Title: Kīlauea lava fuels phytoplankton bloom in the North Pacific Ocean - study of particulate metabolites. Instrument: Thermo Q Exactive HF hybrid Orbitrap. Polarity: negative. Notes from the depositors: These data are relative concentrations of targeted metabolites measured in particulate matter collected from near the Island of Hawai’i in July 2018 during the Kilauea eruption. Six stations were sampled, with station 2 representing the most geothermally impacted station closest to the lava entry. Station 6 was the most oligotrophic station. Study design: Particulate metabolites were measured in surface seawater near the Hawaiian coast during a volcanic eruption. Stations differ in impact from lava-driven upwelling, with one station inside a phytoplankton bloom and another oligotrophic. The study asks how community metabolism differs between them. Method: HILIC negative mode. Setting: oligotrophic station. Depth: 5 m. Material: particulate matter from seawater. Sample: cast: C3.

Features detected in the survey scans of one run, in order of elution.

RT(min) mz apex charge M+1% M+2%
7.08 87.0076 6.0e4 - - -
7.08 226.1084 5.0e4 - - -
7.09 155.9462 2.2e5 - - -
7.11 95.9750 6.8e4 - - -
7.11 246.0574 5.6e4 - - -
7.12 60.9568 1.9e5 - - -
7.12 102.9876 7.8e4 - - -
7.12 196.9031 7.1e4 - - -
7.12 118.9258 6.6e4 - - -
7.12 288.9095 6.3e4 - - -
7.14 426.8393 6.4e4 - - -
7.15 256.0862 1.3e5 - - -
7.15 60.9773 8.1e4 - - -
7.15 254.8821 7.4e4 - - -
7.15 96.9686 7.0e4 - - -
7.17 164.0346 1.9e5 - - -
7.17 61.0273 1.5e5 - - -
7.17 192.9108 6.8e4 - - -
7.18 174.9541 2.7e5 - - -
7.18 292.8918 2.3e5 - - -
7.18 117.0183 5.0e4 - - -
7.20 61.0268 1.8e5 - - -
7.20 215.1286 1.2e5 - - -
7.20 60.9747 9.2e4 - - -
7.20 140.9646 6.3e4 - - -
7.22 116.9490 8.6e4 - - -
7.22 133.9842 7.1e4 - - -
7.22 156.9957 5.3e4 - - -
7.22 239.1128 4.8e4 - - -
7.23 72.9919 9.3e4 - - -
7.23 229.1444 7.8e4 - - -
7.23 137.0266 7.0e4 - - -
7.23 112.9981 6.3e4 - - -
7.25 60.8695 3.4e5 - - -
7.26 161.0448 7.1e4 - - -
7.26 212.8717 7.0e4 - - -
7.28 138.0300 9.8e4 - - -
7.28 226.1085 7.4e4 - - -
7.29 180.0521 2.1e5 - - -
7.29 102.0549 1.5e5 - - -
7.29 157.0502 4.7e4 - - -
7.31 343.0640 6.7e4 - - -
7.34 125.8989 1.5e5 - - -
7.34 84.0079 8.2e4 - - -
7.35 61.0170 2.4e5 - - -
7.35 108.9864 1.2e5 - - -
7.35 148.9610 6.3e4 - - -
7.37 60.9667 1.4e5 - - -
7.38 95.9830 3.5e5 - - -
7.38 131.0834 2.9e5 - - -
7.38 128.9929 1.9e5 - - -
7.38 103.0389 1.7e5 - - -
7.38 127.8964 7.8e4 - - -
7.40 106.9797 2.0e5 - - -
7.40 129.0014 1.2e5 - - -
7.40 300.9633 9.7e4 - - -
7.41 178.0715 1.7e5 - - -
7.41 60.9797 1.3e5 - - -
7.41 117.0396 8.6e4 - - -
7.41 137.0267 7.2e4 - - -
7.43 61.0267 2.2e5 - - -
7.43 125.9938 1.9e5 - - -
7.44 140.0707 1.4e5 - - -
7.44 228.0700 1.1e5 - - -
7.46 302.0008 3.0e5 - - -
7.46 61.0049 1.2e5 - - -
7.47 151.0617 3.6e5 - - -
7.47 325.0282 1.0e5 - - -
7.49 116.0706 3.2e5 - - -
7.49 96.9686 8.2e4 - - -
7.50 78.9657 2.0e5 - - -
7.50 135.0290 8.4e4 - - -
7.54 60.9567 2.5e5 - - -
7.54 60.9740 1.4e5 - - -
7.54 235.1214 7.2e4 - - -
7.57 148.1123 8.7e4 - - -
7.58 214.0812 3.4e5 - - -
7.60 77.9684 2.6e5 - - -
7.60 311.1693 7.6e4 - - -
7.60 117.0183 7.0e4 - - -
7.61 61.0359 2.0e5 - - -
7.61 235.9536 1.4e5 - - -
7.61 192.9109 7.4e4 - - -
7.63 268.0714 1.9e5 - - -
7.63 84.0079 9.7e4 - - -
7.64 109.0049 2.9e5 - - -
7.64 283.6293 9.9e4 - - -
7.66 141.0005 2.0e5 - - -
7.66 154.0865 1.0e5 - - -
7.66 115.0390 8.5e4 - - -
7.66 95.9750 8.4e4 - - -
7.67 106.0399 3.6e5 - - -
7.67 61.0023 3.0e5 - - -
7.67 72.9919 1.2e5 - - -
7.67 118.9258 7.4e4 - - -
7.67 152.9703 7.0e4 - - -
7.69 214.0803 2.9e5 - - -
7.69 210.9314 2.0e5 - - -
7.69 116.9490 9.6e4 - - -
7.69 98.0236 8.0e4 - - -
